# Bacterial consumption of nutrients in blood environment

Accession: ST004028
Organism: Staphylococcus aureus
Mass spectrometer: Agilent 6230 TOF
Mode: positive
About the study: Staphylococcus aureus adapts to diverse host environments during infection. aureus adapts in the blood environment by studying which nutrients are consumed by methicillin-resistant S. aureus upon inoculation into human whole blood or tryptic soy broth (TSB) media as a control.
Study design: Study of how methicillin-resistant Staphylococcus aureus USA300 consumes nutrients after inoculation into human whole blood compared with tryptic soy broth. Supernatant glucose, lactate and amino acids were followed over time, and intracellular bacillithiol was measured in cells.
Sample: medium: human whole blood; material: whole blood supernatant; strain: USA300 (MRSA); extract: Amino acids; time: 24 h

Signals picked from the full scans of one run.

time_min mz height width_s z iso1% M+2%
5.19 421.240 7.2e3 9 - - -
5.19 488.368 6.6e3 8 - - -
5.19 478.301 6.3e3 9 - - -
5.21 161.096 3.7e4 6 - - -
5.21 417.044 3.3e4 194 1 19 -
5.21 158.095 3.3e4 7 - - -
5.21 90.055 3.1e4 6 - - -
5.21 110.060 1.4e4 202 - - -
5.21 548.359 1.4e4 9 - - -
5.21 532.395 1.4e4 10 - - -
5.21 271.155 1.3e4 7 - - -
5.21 310.206 1.2e4 199 - - -
5.21 131.093 1.2e4 4 - - -
5.21 57.068 9.6e3 6 - - -
5.21 203.136 8.8e3 4 - - -
5.21 360.982 7.8e3 8 - - -
5.22 650.455 2.4e4 5 - - -
5.22 725.554 2.2e4 10 1 41 -
5.22 146.981 2.2e4 7 - - -
5.22 259.157 2.1e4 7 - - -
5.22 239.226 1.6e4 6 - - -
5.22 672.575 9.6e3 4 - - -
5.22 414.330 9.1e3 6 - - -
5.22 154.021 9.0e3 6 - - -
5.22 300.212 8.6e3 12 - - -
5.22 322.198 8.0e3 7 - - -
5.22 575.406 7.4e3 10 - - -
5.22 293.168 7.4e3 8 - - -
5.22 288.183 6.7e3 5 - - -
5.24 284.212 3.6e4 6 1 27 -
5.24 265.086 3.4e4 4 - - -
5.24 256.180 2.6e4 10 - - -
5.24 272.202 1.1e4 5 - - -
5.24 257.174 1.1e4 5 - - -
5.24 434.257 1.0e4 4 - - -
5.24 697.525 8.1e3 6 - - -
5.24 189.203 7.5e3 5 - - -
5.26 229.142 3.8e4 7 - - -
5.26 402.116 3.7e4 5 - - -
5.26 430.159 3.7e4 4 - - -
5.26 291.049 3.4e4 5 - - -
5.26 431.177 2.0e4 5 - - -
5.26 250.227 1.9e4 5 - - -
5.26 141.138 1.8e4 6 - - -
5.26 493.022 1.7e4 4 - - -
5.26 238.144 1.2e4 6 - - -
5.26 275.137 9.5e3 4 - - -
5.26 155.151 8.6e3 4 - - -
5.27 193.170 3.0e4 7 - - -
5.27 204.039 2.7e4 5 - - -
5.27 272.026 2.4e4 4 - - -
5.27 209.156 2.1e4 8 - - -
5.27 185.158 1.7e4 6 - - -
5.27 158.045 1.2e4 5 - - -
5.27 152.122 1.1e4 6 - - -
5.27 222.153 6.8e3 5 - - -
5.29 55.029 2.7e4 16 - - -
5.29 128.141 1.4e4 5 - - -
5.31 378.197 1.3e4 7 - - -
5.31 305.163 7.3e3 61 - - -
5.32 540.892 9.8e3 83 - - -
5.34 80.048 9.1e3 6 - - -
5.36 128.108 3.7e4 9 - - -
5.37 138.044 2.1e4 5 - - -
5.37 353.125 7.2e3 13 - - -
5.37 409.191 6.4e3 13 - - -
5.39 88.105 1.1e4 20 - - -
5.39 538.398 7.5e3 43 - - -
5.41 804.847 7.3e3 70 - - -
5.41 431.921 7.2e3 82 - - -
5.42 179.123 2.6e4 8 - - -
5.44 181.107 1.8e4 217 - - -
5.44 1008.805 9.4e3 71 - - -
5.44 1076.792 8.6e3 71 - - -
5.44 499.908 6.4e3 78 - - -
5.46 1042.798 3.4e4 74 1 18 9
5.46 241.021 2.3e4 91 - - -
5.46 108.080 1.8e4 19 - - -
5.46 155.071 9.0e3 12 - - -
5.46 940.819 8.7e3 71 - - -
5.46 1144.779 7.8e3 71 - - -
5.46 635.882 6.4e3 78 - - -
5.47 974.812 3.7e4 75 - - -
5.47 164.090 3.0e4 212 - - -
5.47 1178.771 2.5e4 73 1 22 -
5.47 872.833 8.0e3 73 - - -
5.51 1110.785 2.9e4 74 - - -
5.51 352.984 1.2e4 83 - - -
5.51 174.035 1.1e4 149 - - -
5.52 975.815 7.5e3 75 1 32 -
5.52 771.855 7.0e3 78 - - -
5.52 165.103 6.9e3 9 - - -
5.54 179.096 3.3e4 203 - - -
5.54 590.324 8.2e3 12 - - -
5.54 322.190 6.8e3 16 - - -
5.54 567.895 6.3e3 81 - - -
5.56 335.969 2.4e4 83 - - -
5.56 502.335 1.2e4 11 1 38 -
5.62 284.996 1.4e4 80 - - -
5.62 525.377 1.0e4 17 - - -
5.62 227.958 8.2e3 82 - - -
5.64 682.329 2.9e4 15 1 35 11
5.64 634.312 1.7e4 14 - - -
5.66 568.339 1.8e4 14 - - -
5.66 818.311 9.0e3 12 - - -
5.66 636.334 6.9e3 12 - - -
5.69 258.036 1.9e4 104 - - -
5.69 635.321 6.6e3 14 - - -
5.69 793.545 6.4e3 41 - - -
5.72 680.315 1.6e4 14 1 42 -
5.72 522.357 1.5e4 16 1 33 -
5.74 748.301 8.5e3 14 - - -
5.76 60.071 3.5e4 11 - - -
5.77 267.981 2.9e4 82 - - -
5.77 532.349 1.6e4 19 1 33 -
5.77 907.829 6.7e3 75 - - -
5.84 678.302 1.5e4 14 1 37 -
5.86 746.291 8.0e3 13 1 43 -
5.89 790.273 2.3e4 15 1 36 11
5.89 858.258 1.6e4 15 1 34 -
5.89 207.209 1.5e4 16 - - -
5.89 502.335 1.3e4 12 1 41 -
5.89 926.245 1.1e4 14 1 37 -
5.89 994.232 7.6e3 15 1 41 -
5.91 590.325 7.7e3 13 - - -
5.91 534.303 6.6e3 16 1 44 -
5.94 106.109 2.3e4 59 - - -
5.94 191.052 1.4e4 212 - - -
6.01 217.009 3.1e4 121 - - -
6.02 702.303 6.4e3 13 - - -
6.04 750.314 1.8e4 15 1 34 -
6.04 634.313 1.7e4 13 1 39 -
6.04 886.290 6.3e3 13 - - -
6.06 524.376 3.3e4 14 - - -
6.06 682.330 3.0e4 13 1 34 10
6.06 568.339 2.0e4 13 1 30 -
6.06 517.252 6.8e3 26 - - -
6.06 636.333 6.7e3 12 - - -
6.09 608.879 1.1e4 85 - - -
6.09 101.077 8.2e3 10 - - -
6.11 207.064 3.5e4 172 1 10 -
6.11 504.316 8.7e3 14 - - -
6.12 108.043 1.4e4 217 - - -
6.14 138.050 2.1e4 57 - - -
6.14 680.314 1.9e4 12 1 41 -
6.14 748.301 8.8e3 12 - - -
6.14 598.347 6.3e3 10 - - -
6.16 522.358 1.8e4 14 1 33 -
6.16 530.358 1.4e4 15 - - -
6.16 575.416 8.4e3 92 - - -
6.16 269.107 7.3e3 18 - - -
6.17 270.195 6.4e3 98 - - -
6.19 532.356 1.7e4 22 1 34 -
6.22 490.291 1.5e4 17 - - -
6.22 490.221 8.2e3 101 - - -
6.24 678.302 1.9e4 13 1 29 -
6.26 746.290 8.6e3 12 1 43 -
6.26 534.306 7.0e3 5 - - -
6.27 619.439 7.1e3 103 1 42 -
6.29 363.934 6.5e3 82 - - -
6.31 926.246 1.1e4 13 1 35 -
6.31 133.007 9.5e3 170 - - -
6.31 994.232 8.3e3 12 1 36 -
6.32 790.273 2.4e4 13 1 34 11
6.32 858.259 1.7e4 13 1 32 -
6.32 207.209 1.0e4 11 - - -
6.32 1013.653 6.7e3 10 1 56 -
6.36 194.110 8.9e3 19 - - -
6.37 504.341 1.7e4 16 1 31 -
6.39 534.301 1.4e4 16 1 29 35
6.42 560.525 6.5e3 57 - - -
6.44 125.061 8.8e3 206 - - -
6.44 165.108 7.1e3 46 - - -
6.46 516.303 1.7e4 16 - - -
6.46 141.088 9.9e3 84 - - -
6.46 517.363 6.8e3 211 - - -
6.47 532.384 8.4e3 21 - - -
6.47 538.398 7.9e3 41 - - -
6.47 744.853 6.7e3 83 - - -
6.49 559.520 1.6e4 59 - - -
6.49 948.812 8.2e3 83 - - -
6.49 305.164 7.7e3 174 - - -
6.49 444.340 7.2e3 165 - - -
6.49 760.824 6.5e3 105 - - -
6.51 124.072 2.0e4 182 - - -
6.51 217.109 1.3e4 176 - - -
6.51 169.087 1.1e4 223 - - -
6.51 413.319 7.2e3 13 - - -
6.51 556.864 6.6e3 131 - - -
6.51 406.333 6.3e3 95 - - -
6.51 1016.798 6.3e3 82 - - -
6.52 430.242 1.8e4 13 - - -
6.52 355.285 1.7e4 96 1 22 -
6.52 504.331 1.0e4 10 1 40 -
6.52 396.242 8.2e3 11 2 42 -
6.54 837.468 2.8e4 16 1 48 16
6.54 532.218 1.1e4 14 - - -
6.54 464.231 8.0e3 17 2 50 -
6.54 679.501 7.8e3 10 - - -
6.54 905.455 7.8e3 16 1 51 -
6.54 566.209 6.3e3 17 2 58 -
6.56 498.223 2.0e4 15 2 47 -
6.56 429.317 1.2e4 212 - - -
6.56 111.043 9.3e3 162 - - -
6.56 1126.760 8.7e3 30 - - -
6.57 385.294 1.1e4 261 - - -
6.59 541.250 6.6e3 102 - - -
6.61 154.060 1.9e4 24 - - -
6.61 990.785 1.2e4 35 - - -
6.61 1058.772 9.8e3 42 - - -
6.62 530.361 1.3e4 15 - - -
6.62 624.851 6.5e3 133 - - -
6.64 1194.747 7.2e3 31 - - -
6.66 786.826 1.4e4 58 - - -
6.69 854.813 1.4e4 54 - - -
6.69 490.293 1.3e4 14 1 38 -
6.69 399.249 9.4e3 18 - - -
6.69 167.096 7.4e3 116 - - -
6.69 170.035 7.3e3 29 - - -
6.71 152.023 2.5e4 34 - - -
6.71 922.799 1.2e4 50 - - -
6.72 269.109 8.3e3 17 - - -
6.76 459.321 8.4e3 16 - - -
6.76 1006.759 8.2e3 66 - - -
6.77 90.092 2.2e4 90 - - -
6.77 718.839 1.6e4 62 - - -
6.81 141.092 8.1e3 9 - - -
6.82 504.345 1.7e4 16 1 35 -
6.82 269.106 9.4e3 102 - - -
6.82 1142.732 7.4e3 52 - - -
6.86 1074.745 7.7e3 55 - - -
6.87 870.786 1.0e4 73 - - -
6.89 650.853 1.7e4 61 - - -
6.91 938.773 9.3e3 65 - - -
6.92 582.866 1.8e4 83 - - -
6.97 378.905 3.4e4 97 - - -
6.97 498.228 1.1e4 7 2 48 -
6.97 802.800 1.1e4 78 - - -
6.97 506.210 7.4e3 17 - - -
6.97 853.442 7.1e3 15 1 43 -
6.99 837.468 2.6e4 14 1 44 17
7.01 446.892 3.0e4 86 - - -
7.01 785.458 1.3e4 15 1 44 30
7.01 905.455 7.7e3 15 1 51 -
7.02 514.879 2.2e4 83 - - -
7.04 322.188 6.5e3 21 - - -
7.09 141.109 1.2e4 5 - - -
7.09 116.071 9.9e3 14 - - -
7.12 1090.719 6.9e3 73 - - -
7.27 734.813 1.2e4 90 - - -
7.27 1022.734 6.8e3 77 - - -
7.29 365.174 6.4e3 12 - - -
7.34 150.079 1.0e4 64 - - -
7.39 417.047 2.2e4 234 - - -
7.42 156.052 8.3e3 53 - - -
7.44 666.827 1.2e4 89 - - -
7.44 265.173 8.8e3 27 - - -
7.46 530.854 1.7e4 114 - - -
7.47 598.840 1.3e4 105 - - -
7.47 322.190 7.4e3 28 - - -
7.49 244.929 6.8e3 119 - - -
7.55 232.984 7.5e3 135 - - -
7.57 322.186 6.7e3 6 - - -
7.60 886.760 8.3e3 94 - - -
7.60 954.746 7.3e3 87 - - -
7.62 295.213 8.1e3 187 - - -
7.64 415.049 3.3e4 269 - - -
7.64 462.867 2.0e4 120 - - -
7.64 750.787 9.8e3 105 - - -
7.67 818.774 8.4e3 100 - - -
7.67 322.191 6.4e3 12 - - -
7.69 358.987 9.9e3 224 - - -
7.74 230.154 7.3e3 32 - - -
7.74 174.037 7.1e3 67 - - -
7.75 473.109 2.1e4 265 - - -
7.75 83.057 7.1e3 18 - - -
7.77 182.140 8.8e3 23 - - -
7.77 682.801 8.7e3 102 - - -
7.79 162.112 2.4e4 19 - - -
7.80 517.253 9.3e3 137 - - -
7.84 471.112 3.2e4 264 - - -
7.84 176.015 2.1e4 21 - - -
7.85 326.893 2.5e4 124 - - -
7.89 215.969 1.4e4 132 - - -
7.89 472.116 8.3e3 230 - - -
7.89 215.133 6.6e3 78 - - -
7.90 834.747 6.6e3 86 - - -
7.92 202.185 1.2e4 134 - - -
7.92 902.734 6.8e3 86 - - -
7.95 766.761 7.6e3 84 - - -
7.97 157.051 1.1e4 54 - - -
7.99 182.142 1.2e4 67 - - -
8.00 217.113 1.2e4 27 - - -
8.04 360.983 6.6e3 128 - - -
8.05 142.118 8.0e3 68 - - -
8.09 98.057 1.3e4 46 - - -
8.10 173.080 2.9e4 21 - - -
8.10 114.034 1.5e4 40 - - -
8.10 149.979 9.2e3 136 - - -
8.15 546.828 1.1e4 93 - - -
8.17 278.220 9.7e3 21 - - -
8.17 260.904 6.3e3 86 - - -
8.20 258.908 3.7e4 21 - - -
8.20 394.880 2.1e4 122 - - -
8.20 197.124 1.9e4 17 - - -
8.20 207.068 1.7e4 15 - - -
8.20 614.815 1.0e4 103 - - -
8.20 142.122 6.8e3 16 - - -
8.20 120.109 6.7e3 19 - - -
8.20 266.161 6.4e3 8 - - -
8.22 108.952 1.4e4 172 - - -
8.22 881.364 7.2e3 97 - - -
8.24 132.139 9.3e3 8 - - -
8.25 179.100 1.8e4 18 - - -
8.25 77.083 1.7e4 15 - - -
8.25 149.982 9.2e3 15 - - -
8.25 277.116 8.4e3 25 - - -
8.25 261.140 7.2e3 27 - - -
8.29 355.288 1.1e4 20 - - -
8.29 497.262 1.1e4 192 - - -
8.29 416.052 7.6e3 194 - - -
8.30 171.193 2.5e4 21 - - -
8.30 118.098 2.1e4 21 - - -
8.30 131.123 1.6e4 15 - - -
8.30 108.954 1.3e4 15 - - -
8.30 144.988 1.0e4 21 - - -
8.30 217.015 8.3e3 15 - - -
8.30 485.276 7.5e3 18 - - -
8.30 192.918 7.4e3 15 - - -
8.32 387.102 6.6e3 31 - - -
8.34 116.108 9.6e3 185 - - -
8.34 261.137 7.8e3 37 - - -
8.35 140.036 2.8e4 15 - - -
8.35 152.075 2.1e4 15 - - -
8.35 342.870 1.3e4 15 - - -
8.35 88.081 1.2e4 15 - - -
8.35 233.088 1.0e4 21 - - -
8.35 391.087 8.9e3 180 - - -
8.35 150.134 7.3e3 18 - - -
8.37 630.789 7.8e3 84 - - -
8.37 230.158 7.3e3 26 - - -
8.39 258.906 3.6e4 158 - - -
8.39 576.499 1.0e4 185 - - -
8.40 554.378 2.3e4 98 - - -
8.40 329.233 9.9e3 38 - - -
8.44 478.842 1.5e4 91 - - -
8.44 400.317 6.4e3 88 - - -
8.45 405.115 1.6e4 184 1 24 -
8.47 147.075 1.0e4 42 - - -
8.49 825.220 8.8e3 255 - - -
8.49 701.412 8.4e3 92 - - -
8.50 537.394 6.3e3 24 - - -
8.50 327.132 6.3e3 27 - - -
8.52 271.188 2.2e4 89 - - -
8.52 424.293 9.0e3 185 1 42 -
8.54 555.375 1.3e4 99 - - -
8.55 575.496 2.6e4 180 - - -
8.55 369.250 6.3e3 4 - - -
8.57 447.147 1.8e4 187 - - -
8.57 767.158 8.8e3 267 - - -
8.59 124.078 1.9e4 36 - - -
8.59 422.310 1.5e4 172 - - -
8.59 410.855 1.4e4 107 - - -
8.59 176.146 6.3e3 37 - - -
8.60 311.134 1.0e4 84 - - -
8.60 265.170 7.4e3 16 - - -
8.60 147.104 7.4e3 32 - - -
8.60 460.314 7.1e3 130 - - -
8.60 103.090 6.4e3 37 - - -
8.62 124.083 1.9e4 22 - - -
8.62 169.093 9.7e3 15 - - -
8.62 125.068 8.7e3 26 - - -
8.62 182.146 8.2e3 15 - - -
8.62 327.137 6.3e3 8 - - -
8.64 111.046 9.0e3 51 - - -
8.64 277.112 8.7e3 109 - - -
8.64 482.283 7.5e3 51 - - -
8.65 116.114 1.1e4 33 - - -
8.65 355.283 9.6e3 18 - - -
8.65 293.172 6.5e3 52 - - -
8.67 62.066 3.0e4 15 - - -
8.67 326.897 2.1e4 12 - - -
8.67 311.138 1.0e4 12 - - -
8.67 111.052 8.9e3 26 - - -
8.67 261.141 7.3e3 27 - - -
8.69 485.276 9.7e3 9 - - -
8.69 176.104 6.5e3 14 - - -
8.70 62.062 3.1e4 26 - - -
8.70 295.216 8.2e3 30 - - -
8.72 171.194 3.5e4 15 - - -
8.72 271.191 2.3e4 15 - - -
8.72 88.082 1.7e4 15 - - -
8.72 84.087 1.6e4 15 - - -
8.72 338.352 1.0e4 12 - - -
8.72 278.221 9.2e3 15 - - -
8.72 142.121 6.5e3 15 - - -
8.72 387.105 6.4e3 43 - - -
8.74 120.107 1.0e4 53 - - -
8.75 189.124 9.5e3 25 - - -
8.77 353.233 3.7e4 12 - - -
